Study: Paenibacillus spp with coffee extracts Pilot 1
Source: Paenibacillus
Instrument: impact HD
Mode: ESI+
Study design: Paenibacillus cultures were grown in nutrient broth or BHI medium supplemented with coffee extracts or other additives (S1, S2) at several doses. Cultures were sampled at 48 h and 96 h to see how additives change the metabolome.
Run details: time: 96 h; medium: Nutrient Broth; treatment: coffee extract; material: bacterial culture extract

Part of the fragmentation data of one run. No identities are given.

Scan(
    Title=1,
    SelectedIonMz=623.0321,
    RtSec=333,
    peaks=[(269.9197, 57), (287.9334, 54), (289.9290, 81), (290.9137, 60), (291.9232, 61), (329.9462, 74), (331.9425, 169), (333.9368, 48), (351.9491, 104), (353.9424, 49), (373.9569, 49), (393.9622, 260), (413.9699, 158), (415.9640, 153), (455.9817, 228), (457.9789, 78), (475.9904, 246), (477.9839, 395), (540.0027, 1000), (541.0070, 82), (558.0150, 331), (623.0322, 818)]
)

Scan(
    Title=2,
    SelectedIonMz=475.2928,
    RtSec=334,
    peaks=[(104.9575, 43), (174.9918, 41), (186.9705, 40), (251.0288, 1000), (252.0328, 107), (307.0953, 833), (308.1002, 152), (363.1608, 450), (364.1639, 95), (473.3414, 61)]
)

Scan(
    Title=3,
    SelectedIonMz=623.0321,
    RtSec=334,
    peaks=[(125.9596, 52), (245.9186, 47), (269.9190, 53), (287.9334, 58), (289.9282, 84), (291.9235, 46), (329.9466, 61), (331.9420, 149), (351.9494, 93), (353.9457, 59), (393.9627, 271), (395.9569, 50), (413.9698, 161), (415.9651, 155), (455.9813, 211), (457.9783, 84), (475.9905, 258), (477.9848, 401), (540.0037, 1000), (541.0071, 94), (558.0142, 322), (623.0317, 787)]
)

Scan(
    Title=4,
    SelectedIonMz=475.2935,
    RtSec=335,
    peaks=[(104.9562, 64), (251.0290, 1000), (252.0322, 221), (307.0954, 729), (308.0978, 255), (363.1613, 568), (364.1642, 186), (473.3428, 49)]
)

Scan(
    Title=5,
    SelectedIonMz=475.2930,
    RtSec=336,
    peaks=[(251.0286, 1000), (252.0325, 144), (307.0948, 713), (308.0987, 176), (363.1621, 481), (364.1650, 148)]
)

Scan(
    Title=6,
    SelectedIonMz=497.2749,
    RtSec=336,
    peaks=[(104.9559, 135), (128.9198, 30), (182.9265, 48), (186.9693, 78), (195.0669, 25), (385.1448, 47), (441.2126, 357), (442.2133, 123), (459.2200, 24), (497.2756, 1000)]
)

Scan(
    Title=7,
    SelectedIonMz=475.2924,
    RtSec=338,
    peaks=[(251.0286, 1000), (252.0317, 171), (307.0957, 750), (308.0974, 177), (363.1617, 566), (364.1663, 140)]
)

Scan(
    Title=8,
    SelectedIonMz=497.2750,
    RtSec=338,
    peaks=[(104.9568, 102), (186.9711, 129), (385.1467, 55), (441.2098, 378), (442.2162, 158), (497.2752, 1000)]
)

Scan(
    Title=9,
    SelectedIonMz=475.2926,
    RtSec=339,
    peaks=[(251.0285, 1000), (252.0317, 148), (307.0965, 600), (308.0981, 122), (363.1621, 406), (364.1654, 145)]
)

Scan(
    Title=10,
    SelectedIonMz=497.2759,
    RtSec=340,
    peaks=[(104.9559, 157), (128.9205, 35), (186.9705, 161), (268.9810, 41), (385.1455, 62), (441.2082, 311), (442.2177, 108), (497.2760, 1000)]
)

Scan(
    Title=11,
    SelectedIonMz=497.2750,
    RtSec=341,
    peaks=[(104.9547, 173), (128.9218, 37), (182.9265, 78), (186.9723, 138), (195.0643, 53), (264.9355, 39), (268.9832, 90), (386.1440, 36), (441.2124, 402), (442.2138, 101), (495.3080, 42), (497.2757, 1000)]
)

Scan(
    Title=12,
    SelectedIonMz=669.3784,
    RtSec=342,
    peaks=[(138.0345, 43), (195.0643, 1000), (196.0659, 94), (228.9642, 58), (307.0941, 79), (363.1613, 144), (364.1656, 68), (519.2584, 413), (520.2604, 124)]
)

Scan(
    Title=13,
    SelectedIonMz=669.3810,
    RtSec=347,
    peaks=[(138.0364, 44), (195.0640, 1000), (196.0670, 138), (228.9633, 65), (363.1631, 116), (364.1664, 47), (519.2559, 343), (520.2636, 128)]
)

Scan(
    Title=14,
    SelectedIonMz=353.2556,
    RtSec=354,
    peaks=[(104.9567, 1000), (130.9731, 64), (186.9707, 199), (223.0284, 74), (268.9828, 44), (314.1909, 54), (331.2034, 92), (351.1654, 44), (353.2540, 240)]
)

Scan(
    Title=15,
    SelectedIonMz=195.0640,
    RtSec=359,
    peaks=[(83.0198, 88), (109.0042, 51), (110.0365, 244), (123.0096, 165), (138.0356, 1000), (139.0379, 54), (195.0637, 247)]
)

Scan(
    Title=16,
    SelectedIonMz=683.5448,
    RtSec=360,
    peaks=[(64.9322, 41), (186.9702, 107), (195.0612, 42), (204.9161, 59), (228.9636, 190), (230.9362, 44), (353.2548, 1000), (354.2574, 259), (519.2574, 288)]
)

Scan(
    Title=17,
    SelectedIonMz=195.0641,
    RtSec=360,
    peaks=[(83.0206, 55), (110.0360, 284), (123.0099, 167), (138.0354, 1000), (195.0635, 221)]
)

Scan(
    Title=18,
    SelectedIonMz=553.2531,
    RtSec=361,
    peaks=[(104.9556, 57), (184.8654, 46), (195.0643, 112), (228.9626, 137), (304.9534, 67), (419.1776, 76), (469.3118, 46), (553.2540, 1000)]
)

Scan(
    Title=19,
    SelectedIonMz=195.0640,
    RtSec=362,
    peaks=[(83.0205, 81), (110.0362, 267), (123.0094, 200), (138.0354, 1000), (195.0640, 228)]
)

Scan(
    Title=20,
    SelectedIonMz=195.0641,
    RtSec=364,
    peaks=[(83.0206, 85), (110.0360, 257), (123.0103, 160), (138.0357, 1000), (139.0390, 41), (195.0639, 233)]
)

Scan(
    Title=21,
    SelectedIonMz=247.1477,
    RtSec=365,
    peaks=[(70.0227, 56), (83.0200, 44), (107.0233, 101), (120.0458, 63), (124.0535, 1000), (125.0551, 72), (148.0593, 151), (154.0462, 40)]
)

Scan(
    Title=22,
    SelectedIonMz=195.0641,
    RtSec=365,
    peaks=[(83.0204, 53), (109.0038, 41), (110.0358, 251), (123.0098, 165), (138.0356, 1000), (139.0384, 49), (195.0641, 291)]
)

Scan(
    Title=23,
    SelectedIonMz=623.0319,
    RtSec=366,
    peaks=[(228.9625, 73), (269.9215, 48), (287.9319, 52), (289.9291, 84), (311.9370, 44), (331.9415, 141), (351.9489, 100), (353.9465, 49), (373.9558, 42), (391.9667, 42), (393.9617, 247), (395.9576, 45), (413.9684, 168), (415.9637, 132), (455.9828, 178), (457.9744, 53), (475.9892, 258), (477.9845, 382), (540.0034, 1000), (541.0056, 119), (558.0149, 336), (623.0316, 793)]
)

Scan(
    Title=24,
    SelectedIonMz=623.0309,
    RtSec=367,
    peaks=[(228.9627, 52), (269.9222, 47), (287.9327, 48), (289.9283, 86), (290.9138, 58), (331.9418, 135), (333.9366, 52), (351.9509, 83), (373.9549, 54), (393.9627, 180), (395.9578, 59), (413.9696, 172), (415.9656, 146), (455.9824, 201), (457.9781, 77), (475.9889, 263), (477.9856, 445), (540.0037, 1000), (541.0070, 104), (558.0127, 332), (559.0181, 50), (623.0312, 803)]
)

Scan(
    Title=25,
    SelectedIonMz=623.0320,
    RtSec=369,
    peaks=[(125.9591, 55), (228.9624, 59), (269.9210, 48), (287.9311, 51), (289.9285, 94), (290.9120, 50), (329.9469, 49), (331.9406, 158), (351.9491, 92), (353.9456, 67), (393.9630, 257), (395.9585, 55), (413.9700, 156), (415.9650, 177), (455.9799, 202), (457.9786, 63), (475.9880, 223), (477.9841, 411), (540.0032, 1000), (541.0057, 79), (558.0155, 347), (623.0322, 775)]
)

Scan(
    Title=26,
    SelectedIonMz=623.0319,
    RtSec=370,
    peaks=[(269.9201, 92), (287.9319, 41), (289.9283, 87), (329.9454, 63), (331.9441, 99), (333.9375, 44), (351.9481, 87), (353.9439, 44), (393.9624, 216), (395.9551, 51), (413.9705, 157), (415.9657, 173), (455.9818, 204), (457.9772, 84), (475.9887, 237), (477.9845, 413), (478.9786, 49), (540.0035, 1000), (541.0038, 87), (558.0133, 310), (623.0322, 777)]
)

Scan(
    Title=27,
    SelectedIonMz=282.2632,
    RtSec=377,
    peaks=[(88.0383, 1000), (116.0746, 720), (135.0860, 685)]
)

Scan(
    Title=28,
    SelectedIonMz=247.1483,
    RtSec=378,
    peaks=[(80.9081, 49), (83.0205, 96), (107.0250, 50), (120.0466, 93), (124.0539, 1000), (125.0545, 68), (148.0571, 280), (165.0870, 116)]
)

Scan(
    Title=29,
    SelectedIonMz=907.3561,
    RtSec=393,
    peaks=[(515.1891, 11), (907.3550, 1000)]
)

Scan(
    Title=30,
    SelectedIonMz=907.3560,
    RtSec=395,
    peaks=[(515.1929, 9), (907.3559, 1000)]
)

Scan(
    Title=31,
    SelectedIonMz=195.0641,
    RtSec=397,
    peaks=[(83.0205, 79), (110.0363, 256), (123.0099, 141), (138.0354, 1000), (139.0377, 59), (195.0644, 240)]
)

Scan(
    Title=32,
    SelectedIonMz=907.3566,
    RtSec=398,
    peaks=[(515.1947, 12), (907.3568, 1000)]
)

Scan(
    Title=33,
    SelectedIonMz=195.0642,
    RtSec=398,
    peaks=[(109.0050, 62), (110.0361, 257), (123.0096, 188), (138.0355, 1000), (195.0639, 249)]
)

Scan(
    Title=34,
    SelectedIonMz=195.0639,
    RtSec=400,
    peaks=[(83.0206, 54), (109.0026, 44), (110.0362, 250), (123.0091, 132), (138.0356, 1000), (195.0636, 263)]
)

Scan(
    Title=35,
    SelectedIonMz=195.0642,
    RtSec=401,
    peaks=[(83.0214, 55), (110.0362, 191), (123.0099, 126), (138.0355, 1000), (195.0643, 249)]
)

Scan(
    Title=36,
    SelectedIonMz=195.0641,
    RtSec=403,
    peaks=[(83.0202, 44), (109.0037, 50), (110.0365, 239), (123.0100, 134), (138.0355, 1000), (195.0641, 232)]
)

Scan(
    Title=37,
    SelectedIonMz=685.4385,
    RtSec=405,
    peaks=[(184.8659, 38), (186.9703, 9), (228.9615, 28), (346.7766, 21), (390.8738, 9), (519.2612, 82), (520.2573, 36), (683.4285, 16), (685.4389, 1000)]
)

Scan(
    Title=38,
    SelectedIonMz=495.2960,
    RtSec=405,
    peaks=[(104.9553, 53), (166.9839, 25), (184.8644, 202), (185.8593, 30), (301.1222, 27), (413.2566, 46), (415.2698, 50), (441.2053, 32), (495.2954, 1000)]
)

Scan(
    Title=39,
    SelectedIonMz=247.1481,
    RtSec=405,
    peaks=[(80.9077, 47), (83.0193, 41), (107.0242, 110), (124.0544, 1000), (125.0586, 60), (148.0564, 215), (184.8642, 99), (189.0873, 50)]
)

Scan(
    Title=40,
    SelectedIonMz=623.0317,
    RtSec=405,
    peaks=[(125.9584, 53), (184.8647, 84), (228.9605, 62), (291.9219, 66), (331.9402, 129), (333.9367, 49), (351.9511, 109), (353.9439, 73), (393.9614, 248), (395.9562, 92), (413.9671, 183), (415.9666, 137), (416.9546, 52), (455.9836, 219), (457.9790, 80), (475.9881, 285), (477.9847, 376), (478.9801, 73), (540.0036, 1000), (541.0054, 95), (558.0162, 317), (623.0312, 712)]
)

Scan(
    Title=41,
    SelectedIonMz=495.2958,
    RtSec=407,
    peaks=[(104.9571, 44), (176.0392, 41), (184.8634, 236), (195.0608, 36), (266.8724, 82), (329.2285, 48), (415.2700, 46), (495.2946, 1000)]
)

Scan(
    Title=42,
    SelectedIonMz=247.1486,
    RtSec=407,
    peaks=[(107.0248, 102), (124.0540, 1000), (125.0573, 66), (148.0583, 213), (154.0441, 53), (165.0874, 98), (184.8663, 96)]
)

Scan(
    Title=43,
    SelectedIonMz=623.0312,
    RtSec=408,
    peaks=[(184.8631, 126), (287.9322, 81), (289.9274, 87), (290.9097, 55), (311.9336, 51), (331.9393, 106), (351.9498, 89), (353.9460, 64), (393.9632, 218), (395.9592, 64), (413.9715, 112), (415.9667, 175), (455.9833, 190), (456.9841, 54), (457.9767, 71), (475.9857, 215), (477.9834, 496), (540.0036, 1000), (541.0016, 117), (558.0167, 377), (620.4163, 63), (623.0307, 806)]
)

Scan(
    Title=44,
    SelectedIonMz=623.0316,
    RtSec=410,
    peaks=[(125.9588, 59), (184.8638, 102), (228.9627, 78), (269.9181, 53), (287.9339, 50), (289.9257, 102), (331.9426, 144), (349.9550, 47), (351.9481, 106), (352.9336, 69), (353.9427, 56), (393.9621, 249), (413.9695, 174), (415.9622, 173), (455.9834, 191), (457.9780, 77), (475.9898, 282), (477.9831, 446), (540.0041, 1000), (541.0031, 66), (558.0148, 273), (623.0312, 847)]
)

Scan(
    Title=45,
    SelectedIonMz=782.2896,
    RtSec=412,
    peaks=[(116.1139, 64), (184.8675, 87), (228.9626, 41), (244.9348, 41), (254.9630, 44), (415.9296, 48), (535.2007, 42), (554.8753, 39), (571.0518, 46), (587.5433, 43), (597.4899, 48), (612.4127, 40), (641.4321, 44), (722.4730, 43), (754.5670, 44), (767.5276, 45), (767.7820, 60), (768.0337, 68), (778.7689, 39), (779.9069, 63), (780.5240, 56), (782.2880, 1000)]
)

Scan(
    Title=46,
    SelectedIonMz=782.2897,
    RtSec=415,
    peaks=[(104.9547, 42), (186.9687, 41), (228.9637, 45), (254.9701, 39), (268.9798, 55), (284.7964, 41), (348.8857, 52), (415.9295, 53), (467.3077, 38), (525.3561, 53), (583.3975, 42), (612.4267, 58), (699.4780, 65), (751.5000, 39), (767.5285, 39), (767.7684, 62), (768.0280, 45), (779.3351, 64), (779.9280, 51), (780.1216, 43), (780.5353, 59), (782.2892, 1000)]
)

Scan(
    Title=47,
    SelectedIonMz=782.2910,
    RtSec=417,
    peaks=[(146.9555, 32), (184.8654, 39), (233.1623, 31), (256.9398, 33), (284.7984, 78), (285.7986, 31), (408.2523, 31), (446.7118, 43), (473.9750, 40), (525.3484, 42), (641.4295, 54), (670.4556, 34), (699.9973, 32), (767.5188, 37), (767.7733, 73), (768.0366, 75), (768.2830, 32), (768.5394, 33), (779.3594, 43), (779.5362, 59), (780.5328, 37), (782.2911, 1000)]
)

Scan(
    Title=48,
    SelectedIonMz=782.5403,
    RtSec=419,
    peaks=[(124.0559, 40), (184.8623, 56), (186.9717, 48), (268.9796, 74), (284.8020, 63), (346.7820, 45), (348.8928, 41), (380.2346, 40), (467.2995, 56), (513.3468, 57), (525.3389, 50), (612.4149, 47), (612.9143, 48), (670.9489, 42), (767.7791, 113), (768.0372, 108), (768.2828, 48), (768.5392, 42), (779.3425, 39), (779.7214, 93), (779.9362, 49), (782.5417, 1000)]
)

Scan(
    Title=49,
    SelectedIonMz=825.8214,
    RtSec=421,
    peaks=[(247.8098, 45), (254.9650, 60), (446.7042, 47), (685.4394, 60), (699.4771, 46), (766.3223, 44), (767.7726, 59), (782.0322, 276), (782.2902, 364), (782.5396, 416), (782.7897, 232), (783.0397, 162), (783.3040, 76), (793.5396, 49), (797.0505, 88), (808.0602, 104), (811.3126, 62), (822.0654, 51), (822.3170, 106), (822.5685, 93), (822.8259, 63), (825.8232, 1000)]
)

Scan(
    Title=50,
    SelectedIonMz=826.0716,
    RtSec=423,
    peaks=[(228.9655, 65), (268.9805, 69), (670.4543, 78), (685.4319, 64), (686.4386, 69), (782.0405, 453), (782.2838, 439), (782.5415, 644), (782.7963, 238), (783.0471, 168), (793.2879, 68), (793.5367, 77), (796.5441, 73), (797.0472, 64), (811.0701, 74), (811.5693, 64), (811.8128, 132), (822.5746, 113), (822.8361, 69), (823.0273, 63), (824.1642, 59), (826.0722, 1000)]
)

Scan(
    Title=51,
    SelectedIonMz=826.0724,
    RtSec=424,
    peaks=[(454.9668, 64), (512.6643, 76), (513.0090, 64), (532.0175, 72), (554.3690, 80), (583.3875, 59), (686.4363, 59), (782.0321, 255), (782.2917, 526), (782.5437, 397), (782.7951, 196), (783.0418, 201), (793.2913, 85), (793.8058, 60), (797.0623, 57), (811.3113, 117), (811.8157, 107), (822.0706, 58), (822.8289, 98), (823.5648, 66), (824.3344, 59), (826.0726, 1000)]
)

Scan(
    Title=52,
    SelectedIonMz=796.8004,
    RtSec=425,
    peaks=[(184.8653, 78), (409.2637, 77), (435.2871, 64), (493.3269, 64), (512.6729, 80), (554.3644, 70), (778.1573, 66), (782.0443, 338), (782.2914, 454), (782.5433, 633), (782.7900, 271), (783.0499, 218), (783.2843, 77), (793.0474, 219), (793.1421, 105), (793.2939, 540), (793.5481, 415), (793.7980, 413), (794.0479, 208), (794.3026, 130), (794.5635, 96), (796.7966, 1000)]
)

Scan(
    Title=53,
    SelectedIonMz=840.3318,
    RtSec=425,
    peaks=[(184.8672, 91), (758.0277, 91), (782.2903, 157), (782.5463, 180), (793.5479, 174), (796.5482, 102), (796.8031, 253), (797.0497, 274), (797.3062, 319), (797.5472, 143), (825.5743, 246), (825.8293, 318), (826.0712, 341), (826.3223, 247), (826.5847, 91), (826.8305, 96), (836.5788, 269), (836.8332, 274), (837.0770, 288), (837.3273, 253), (837.5839, 130), (840.3335, 1000)]
)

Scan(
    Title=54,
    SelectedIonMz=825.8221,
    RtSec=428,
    peaks=[(184.8652, 64), (686.4459, 57), (767.7749, 62), (782.0378, 249), (782.2916, 458), (782.5389, 440), (782.7934, 346), (783.3051, 60), (788.0378, 60), (793.2899, 65), (793.5406, 89), (796.5480, 63), (797.0493, 55), (807.8044, 54), (808.0591, 109), (811.3137, 69), (811.5574, 95), (811.8129, 68), (822.3130, 134), (822.5758, 58), (822.8187, 76), (825.8194, 1000)]
)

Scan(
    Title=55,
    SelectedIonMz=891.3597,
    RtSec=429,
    peaks=[(186.9753, 13), (228.9616, 11), (266.8745, 8), (268.9787, 10), (415.1352, 84), (416.1323, 9), (499.1948, 17), (782.2952, 9), (825.8150, 8), (826.3145, 20), (826.5708, 8), (837.3205, 8), (844.3283, 8), (847.8370, 7), (854.8578, 9), (855.3382, 10), (855.6010, 9), (873.1017, 7), (888.1104, 8), (888.3535, 27), (888.5972, 8), (891.3596, 1000)]
)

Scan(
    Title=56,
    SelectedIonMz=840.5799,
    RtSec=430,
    peaks=[(782.2988, 154), (782.5396, 189), (782.7961, 193), (793.3010, 140), (793.5547, 96), (793.7885, 101), (796.5497, 236), (796.7994, 273), (797.0505, 358), (797.3022, 286), (797.5460, 136), (825.5729, 291), (825.8243, 447), (826.0714, 574), (826.3302, 327), (826.5714, 139), (826.8195, 115), (836.8286, 360), (837.0815, 365), (837.3271, 163), (837.5875, 99), (840.5803, 1000)]
)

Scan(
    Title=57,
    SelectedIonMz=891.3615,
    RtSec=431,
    peaks=[(184.8647, 22), (186.9712, 13), (228.9638, 13), (229.1155, 12), (347.7746, 13), (415.1373, 91), (416.1422, 26), (782.2880, 23), (812.3289, 11), (825.5667, 14), (826.0872, 13), (826.3253, 17), (840.8244, 13), (844.5901, 14), (847.8384, 15), (854.6060, 12), (855.1105, 13), (855.5959, 12), (887.8723, 17), (888.3519, 32), (891.3601, 1000)]
)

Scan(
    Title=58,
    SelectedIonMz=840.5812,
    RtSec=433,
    peaks=[(782.0336, 118), (782.2930, 316), (782.5414, 245), (793.2973, 129), (793.5540, 138), (796.5515, 364), (796.7991, 486), (797.0500, 332), (797.3043, 306), (797.5528, 134), (825.5737, 340), (825.8207, 434), (826.0731, 448), (826.3271, 313), (826.5652, 112), (826.8184, 125), (836.5831, 116), (836.8292, 482), (837.0802, 481), (837.3253, 394), (837.8243, 139), (840.5854, 1000)]
)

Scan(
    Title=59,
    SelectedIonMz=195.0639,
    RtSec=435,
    peaks=[(83.0201, 60), (110.0360, 211), (123.0089, 141), (138.0355, 1000), (195.0637, 264)]
)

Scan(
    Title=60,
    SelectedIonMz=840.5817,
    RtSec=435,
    peaks=[(435.2769, 77), (782.0350, 117), (782.2949, 155), (782.5429, 167), (782.7852, 85), (793.5453, 95), (796.5515, 154), (796.7983, 260), (797.0449, 311), (797.3010, 196), (797.5570, 100), (825.5733, 150), (825.8174, 346), (826.0745, 240), (826.3224, 241), (826.5655, 108), (826.8290, 81), (836.8270, 198), (837.0793, 185), (837.3250, 135), (837.5772, 135), (840.5829, 1000)]
)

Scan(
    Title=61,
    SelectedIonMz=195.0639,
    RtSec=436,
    peaks=[(83.0212, 65), (109.0031, 41), (110.0366, 245), (123.0094, 89), (138.0358, 1000), (195.0627, 276)]
)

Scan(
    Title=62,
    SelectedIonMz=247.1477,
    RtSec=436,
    peaks=[(107.0245, 62), (124.0537, 1000), (125.0583, 42), (148.0575, 223), (149.0571, 41), (165.0849, 92), (184.8639, 102)]
)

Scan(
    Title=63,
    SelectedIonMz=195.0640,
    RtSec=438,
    peaks=[(83.0202, 82), (109.0048, 64), (110.0365, 229), (123.0099, 144), (138.0351, 1000), (195.0633, 265)]
)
